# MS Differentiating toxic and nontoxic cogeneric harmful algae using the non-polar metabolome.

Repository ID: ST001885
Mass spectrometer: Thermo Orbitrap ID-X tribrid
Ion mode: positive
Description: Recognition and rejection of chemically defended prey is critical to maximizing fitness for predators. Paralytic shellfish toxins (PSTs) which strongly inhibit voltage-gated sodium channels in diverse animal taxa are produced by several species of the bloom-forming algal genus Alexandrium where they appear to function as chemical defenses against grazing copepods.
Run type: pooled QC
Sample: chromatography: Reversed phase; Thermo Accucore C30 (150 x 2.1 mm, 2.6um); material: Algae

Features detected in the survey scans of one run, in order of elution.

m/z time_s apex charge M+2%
609.451 216 1.1e6 - -
905.515 217 9.2e5 - -
883.533 217 8.2e5 - -
700.551 217 6.8e5 - -
423.431 217 6.5e5 - -
849.584 217 6.1e5 - -
655.494 217 6.1e5 - -
614.478 217 6.0e5 - -
952.301 217 1.1e6 1 49
747.502 218 3.6e6 1 -
631.433 218 2.7e6 1 -
553.390 218 2.6e6 1 -
1495.085 218 1.4e6 1 59
654.509 218 1.3e6 - -
889.576 218 9.0e5 1 -
770.578 218 8.2e5 - -
939.512 218 7.1e5 1 -
575.445 218 5.9e5 - -
756.599 219 4.4e6 1 14
632.528 219 3.5e6 1 11
698.499 219 1.9e6 1 -
748.549 219 1.4e6 1 -
604.461 219 1.2e6 1 -
682.532 219 6.1e5 - -
1291.909 220 6.7e5 1 37
886.571 220 5.3e5 1 -
966.682 220 2.6e6 1 31
1203.844 220 1.2e6 1 39
726.531 220 8.6e5 1 -
547.403 220 8.0e5 1 -
795.573 221 4.4e6 1 14
569.385 221 4.0e6 1 8
634.508 221 3.3e6 1 9
648.523 221 1.5e6 1 -
635.467 221 1.3e6 1 -
768.578 221 1.1e6 1 -
940.687 221 9.0e5 1 23
786.625 221 1.6e6 1 18
740.604 221 8.0e5 1 -
692.525 221 5.9e5 1 -
956.631 222 1.2e6 1 10
1315.909 222 1.0e6 1 38
1227.845 222 9.0e5 1 50
669.449 222 7.5e5 1 -
641.457 222 6.4e5 1 -
914.620 222 6.0e5 1 65
692.567 222 1.1e6 1 -
788.233 222 1.1e6 1 -
411.431 222 7.3e5 1 -
640.588 222 6.4e5 1 -
331.227 222 6.0e5 - -
1339.909 223 1.7e6 1 50
703.505 223 1.6e6 1 15
659.467 223 1.5e6 1 -
924.692 223 1.2e6 1 22
865.638 223 6.7e5 - -
405.213 223 5.5e5 1 -
697.423 223 1.0e6 1 -
478.389 223 9.2e5 1 -
858.645 224 2.0e6 1 -
821.589 224 1.3e6 - -
1149.654 224 1.2e6 1 31
812.544 224 1.2e6 1 -
763.198 224 9.7e5 1 14
679.491 224 5.5e5 1 -
798.588 224 3.6e6 1 -
771.502 224 6.6e5 1 -
766.547 225 1.3e6 1 -
436.342 225 8.6e5 - -
717.526 226 1.3e6 1 -
625.444 226 5.5e5 - -
1044.668 226 1.5e6 1 19
838.619 226 1.3e6 1 -
797.518 226 9.3e5 1 15
922.677 226 5.9e5 1 -
656.525 227 3.9e6 1 10
792.563 227 2.2e6 1 14
653.510 227 1.7e6 1 25
937.586 227 1.5e6 1 27
627.460 227 7.6e5 - -
636.520 227 7.2e5 1 -
611.467 227 1.9e6 1 -
1243.909 227 1.6e6 1 -
593.457 227 7.1e5 - -
712.572 227 7.0e5 1 -
622.504 227 6.9e5 - -
700.234 227 6.2e5 - -
1075.638 227 5.5e5 1 -
907.558 227 5.4e5 - -
670.537 228 1.2e6 - -
1433.045 228 1.2e6 1 -
576.462 228 3.3e6 - -
881.610 228 2.8e6 1 -
794.202 229 1.8e6 - -
807.083 229 1.8e6 - -
808.098 229 1.0e6 - -
795.191 229 9.5e5 - -
1624.188 230 2.1e6 1 -
805.618 230 2.0e6 - -
200.277 230 5.7e5 - -
670.508 230 5.4e5 - -
173.448 231 2.4e6 - -
577.466 231 1.7e6 - -
1612.696 231 8.7e5 - -
200.276 231 6.0e5 - -
692.531 231 3.8e6 1 14
173.449 231 2.1e6 - -
1783.955 231 8.2e5 - -
1851.307 231 5.5e5 - -
1622.181 232 2.0e6 1 -
1609.185 232 1.6e6 1 88
1851.286 232 5.4e5 - -
1500.169 232 1.3e6 1 -
764.543 233 2.4e6 1 -
1481.069 233 2.4e6 1 97
738.528 233 2.1e6 1 -
396.420 233 2.1e6 1 -
602.478 233 1.6e6 1 -
446.420 233 5.5e5 - -
661.483 234 2.6e6 1 -
643.472 234 1.9e6 1 -
928.636 234 1.7e6 1 -
744.599 234 1.1e6 1 -
782.593 234 7.9e5 - -
747.517 234 6.6e5 - -
939.512 234 5.5e5 1 -
768.578 235 2.0e6 1 -
1343.939 235 1.5e6 1 40
726.531 235 1.3e6 1 -
840.634 235 1.2e6 1 -
728.567 235 1.2e6 - -
745.502 235 1.2e6 1 -
333.242 235 1.1e6 - -
767.484 235 9.8e5 1 -
622.504 235 8.4e5 - -
783.597 235 7.1e5 - -
700.442 235 6.7e5 - -
690.509 236 3.1e6 1 -
573.488 236 2.3e6 1 -
834.220 236 1.1e6 1 41
852.677 236 6.3e5 - -
768.562 236 1.7e6 1 -
726.588 236 1.5e6 1 -
588.499 236 1.4e6 1 -
705.520 236 1.2e6 1 -
815.084 236 5.7e5 - -
618.476 237 2.7e6 1 -
712.572 237 6.5e5 1 -
839.528 238 2.8e6 1 16
806.570 238 8.9e5 1 -
772.573 238 6.5e5 - -
982.646 238 4.1e6 1 22
471.404 238 1.8e6 1 -
488.431 238 1.6e6 1 -
862.604 238 7.8e5 1 16
987.601 238 7.4e5 1 26
558.509 238 6.9e5 1 -
516.462 239 2.1e6 1 -
644.492 239 1.0e6 1 -
832.585 239 8.5e5 1 -
752.567 239 3.6e6 1 12
895.844 239 9.7e5 1 24
798.646 239 7.0e5 1 -
469.484 240 1.7e6 1 -
498.536 240 1.7e6 - -
815.724 240 1.3e6 1 -
799.533 240 8.2e5 - -
483.500 240 6.9e5 1 -
562.504 240 6.3e5 1 -
470.504 240 3.1e6 1 5
794.578 240 2.6e6 1 13
936.991 240 1.5e6 1 -
522.597 240 9.5e5 1 -
871.868 240 8.1e5 1 -
447.428 241 2.4e6 1 -
860.588 241 1.6e6 1 -
941.527 241 1.4e6 1 15
1007.872 241 1.3e6 1 23
682.541 241 1.2e6 1 -
882.615 241 9.4e5 1 -
1061.922 241 9.1e5 1 31
786.588 241 8.9e5 1 -
1083.904 241 6.1e5 1 -
659.465 242 2.7e6 1 9
536.165 242 1.8e6 1 27
561.451 242 1.2e6 1 -
985.891 242 8.2e5 1 32
632.493 242 5.7e5 1 -
499.539 242 5.6e5 - -
633.507 242 1.2e6 1 -
842.651 242 8.7e5 1 -
1143.877 242 6.5e5 1 36
656.582 242 6.0e5 1 -
845.586 242 5.8e5 1 -
583.433 243 4.5e6 1 8
744.562 243 2.8e6 1 -
633.449 243 2.1e6 1 12
809.589 243 1.3e6 - -
822.586 243 1.0e6 - -
749.518 243 1.0e6 1 -
754.583 243 7.8e5 1 -
656.525 243 7.5e5 1 -
1025.300 243 7.4e5 1 54
1026.320 243 2.4e6 1 60
675.534 243 1.7e6 1 10
658.508 243 1.4e6 1 -
760.557 243 1.1e6 1 16
808.651 243 7.5e5 1 -
606.509 243 6.9e5 1 -
631.491 244 1.1e6 - -
913.586 244 7.9e5 1 -
852.635 244 9.9e5 1 -
640.494 244 5.5e5 1 -
654.567 245 2.3e6 1 10
752.604 245 2.0e6 1 10
817.511 246 1.7e6 1 13
604.494 246 1.2e6 1 -
1194.818 246 9.1e5 1 42
1641.130 246 6.2e5 1 43
1111.938 246 6.0e5 1 -
674.536 247 1.7e6 1 -
760.609 247 1.6e6 1 19
448.451 247 6.8e5 1 -
648.520 247 6.7e5 1 40
924.692 247 5.9e5 1 -
702.567 247 5.7e5 1 -
626.536 247 2.3e6 1 8
609.509 247 1.4e6 1 -
696.614 247 8.0e5 1 -
451.462 247 7.8e5 1 -
669.488 247 6.5e5 1 -
1499.046 248 9.2e5 1 52
780.561 248 9.0e5 - -
359.258 248 6.3e5 1 -
701.550 248 5.5e5 1 -
687.499 248 2.1e6 1 -
1395.971 248 1.4e6 1 52
570.488 248 7.7e5 1 -
385.274 248 6.2e5 1 -
794.578 249 2.9e6 - -
731.536 249 1.9e6 1 -
588.499 249 1.8e6 1 5
708.556 249 1.0e6 1 13
752.544 249 8.7e5 1 -
725.454 249 8.0e5 1 -
838.571 249 4.5e6 1 13
780.562 249 2.0e6 1 19
949.568 249 7.9e5 1 34
613.483 249 6.9e5 1 -
566.478 249 5.7e5 1 -
814.619 250 4.3e6 1 15
658.541 250 1.3e6 1 -
778.547 250 1.3e6 1 -
799.533 250 6.4e5 - -
712.583 250 6.3e5 1 -
790.538 251 1.5e6 1 11
800.528 251 1.3e6 1 -
930.645 252 1.7e6 1 22
689.507 252 9.5e5 - -
425.447 252 3.5e6 1 5
1000.723 252 1.7e6 1 21
512.551 252 1.3e6 1 -
958.677 252 1.3e6 1 22
1014.739 252 1.1e6 1 28
764.625 252 7.7e5 1 -
935.601 252 5.5e5 1 -
826.619 253 2.3e6 1 17
628.494 253 1.7e6 1 -
602.478 253 9.4e5 1 -
526.567 253 9.0e5 1 -
766.583 253 3.2e6 1 11
788.565 253 7.2e5 1 -
635.465 254 1.9e6 1 10
764.544 254 1.3e6 1 15
636.520 254 6.4e5 1 -
862.251 254 9.7e5 1 51
576.499 255 9.9e5 1 -
1297.956 255 6.8e5 1 39
679.491 255 5.3e5 - -
518.478 256 5.4e5 1 -
663.499 256 3.2e6 1 11
609.449 256 2.6e6 1 8
802.619 256 1.7e6 1 18
714.588 256 1.4e6 1 12
784.630 256 1.3e6 1 39
645.488 256 1.2e6 1 12
1271.940 256 1.1e6 1 51
587.467 256 9.5e5 - -
632.525 256 8.4e5 1 -
1094.844 256 8.2e5 1 34
753.468 256 6.0e5 1 -
638.608 256 6.0e5 1 -
625.552 256 5.3e5 1 -
1347.971 257 2.4e6 1 59
335.258 257 1.5e6 1 -
701.454 257 1.3e6 1 13
707.536 258 1.7e6 1 -
798.609 258 6.0e5 1 -
750.603 258 5.8e5 1 -
810.573 258 1.3e6 1 16
970.683 259 1.9e6 1 23
690.507 259 1.6e6 1 11
768.635 259 1.5e6 1 15
774.253 259 9.0e5 1 31
827.599 259 6.8e5 1 13
602.514 260 9.8e5 1 -
716.523 260 5.6e5 - -
651.567 260 1.2e6 1 10
694.505 260 7.4e5 - -
668.619 261 1.0e6 1 -
436.342 261 1.0e6 - -
633.524 261 5.7e5 1 -
1398.990 261 5.3e5 - -
675.571 261 6.0e5 1 -
828.635 262 1.7e6 1 15
588.466 262 1.0e6 1 -
803.484 263 6.2e5 1 -
706.541 263 1.9e6 1 -
751.470 263 1.9e6 1 24
695.504 263 1.1e6 1 -
677.583 263 8.8e5 1 -
800.619 263 8.1e5 1 -
718.541 263 7.5e5 1 -
562.483 263 7.0e5 - -
757.552 264 3.9e6 1 -
385.274 264 3.3e6 1 -
1448.003 264 3.3e6 1 59
713.514 264 3.2e6 1 18
572.504 264 1.4e6 - -
935.553 264 1.3e6 1 28
814.635 264 9.6e5 1 -
1443.048 264 8.1e5 1 71
894.682 264 2.4e6 1 18
573.507 264 1.4e6 - -
715.566 264 1.2e6 1 -
173.449 265 7.2e5 - -
698.539 265 6.4e5 1 -
932.661 265 2.9e6 1 22
1297.956 265 1.9e6 1 35
545.456 265 1.4e6 1 -
592.650 265 1.1e6 - -
371.316 265 1.1e6 1 -
614.481 265 9.9e5 1 -
1325.003 265 9.1e5 1 59
1303.021 265 8.8e5 1 46
593.654 265 7.6e5 - -
392.288 265 7.5e5 - -
674.536 265 5.5e5 - -
563.467 266 2.1e6 1 -
608.525 266 1.2e6 1 15
960.692 266 6.9e5 1 26
965.600 266 5.7e5 1 -
1002.739 266 1.3e6 1 29
1016.755 266 9.7e5 1 -
677.619 266 9.6e5 1 -
635.572 266 7.4e5 1 -
761.677 267 2.2e6 1 13
908.239 267 1.7e6 1 45
569.435 267 1.5e6 1 -
1147.909 268 2.7e6 1 40
1180.021 268 1.1e6 1 34
603.535 268 2.5e6 1 34
369.352 268 1.2e6 - -
577.519 268 1.1e6 1 -
1174.956 268 1.1e6 1 40
733.645 268 9.0e5 1 -
749.533 268 7.0e5 1 -
626.536 268 6.2e5 1 -
594.509 268 6.0e5 - -
825.549 269 3.8e6 1 14
775.549 269 2.0e6 1 15
771.573 269 1.5e6 1 20
289.216 269 7.6e5 - -
601.423 269 6.7e5 1 -
797.530 269 2.1e6 1 12
1098.714 269 1.1e6 1 22
685.480 269 5.8e5 - -
896.640 269 5.4e5 1 -
800.604 270 4.4e6 1 13
661.480 270 3.1e6 1 -
846.609 270 2.4e6 1 -
606.509 270 1.7e6 1 -
851.564 270 1.0e6 - -
611.465 270 7.8e5 1 -
593.525 270 6.9e5 - -
597.449 270 5.7e5 - -
639.498 270 5.6e5 - -
592.494 270 1.0e6 1 -
1197.924 270 6.1e5 1 49
569.456 270 5.6e5 - -
668.525 271 1.5e6 1 -
1224.972 271 8.9e5 1 -
587.467 271 6.6e5 - -
694.541 271 5.8e5 1 -
926.266 271 6.0e5 1 62
659.544 272 4.0e6 - -
1221.924 272 2.7e6 1 33
568.494 272 1.1e6 1 -
1242.985 272 9.8e5 1 -
569.456 272 8.1e5 1 -
